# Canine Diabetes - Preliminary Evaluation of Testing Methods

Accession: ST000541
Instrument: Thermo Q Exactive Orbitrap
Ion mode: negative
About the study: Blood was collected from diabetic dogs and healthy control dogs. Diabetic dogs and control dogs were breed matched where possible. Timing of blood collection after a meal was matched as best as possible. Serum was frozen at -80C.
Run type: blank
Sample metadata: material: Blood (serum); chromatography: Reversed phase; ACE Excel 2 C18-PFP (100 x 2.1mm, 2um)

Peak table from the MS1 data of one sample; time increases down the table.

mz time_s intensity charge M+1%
97.0406 933 3.3e4 - -
82.0407 933 3.1e4 - -
112.9987 934 1.0e5 - -
171.0675 934 6.6e4 - -
134.0724 934 4.0e4 - -
90.9331 935 1.0e5 - -
186.0784 935 5.3e4 - -
112.9988 936 8.6e4 - -
104.0252 936 6.7e4 - -
155.0363 936 3.6e4 - -
90.0093 936 4.6e4 - -
175.0625 936 4.5e4 - -
150.0670 936 4.5e4 - -
95.0249 936 3.9e4 - -
194.9735 936 3.8e4 - -
177.0781 936 3.7e4 - -
144.0565 936 3.3e4 - -
222.8471 936 3.2e4 - -
184.0628 936 3.1e4 - -
161.0466 936 3.1e4 - -
83.9299 937 4.1e4 - -
116.7973 938 8.1e4 - -
83.9299 938 3.3e4 - -
90.0093 939 5.9e4 - -
104.0251 939 4.7e4 - -
241.0559 939 6.7e4 - -
583.1391 939 3.8e4 - -
240.0594 940 1.2e5 - -
148.0517 940 8.7e4 - -
223.0278 940 8.2e4 1 12
117.0628 940 5.6e4 - -
175.0626 940 5.5e4 - -
582.1410 940 5.4e4 - -
172.0629 940 4.4e4 - -
144.0566 940 4.1e4 - -
161.0467 940 4.0e4 - -
194.9735 940 4.0e4 - -
198.0784 940 3.5e4 - -
91.0216 940 4.3e4 - -
150.0672 940 3.9e4 - -
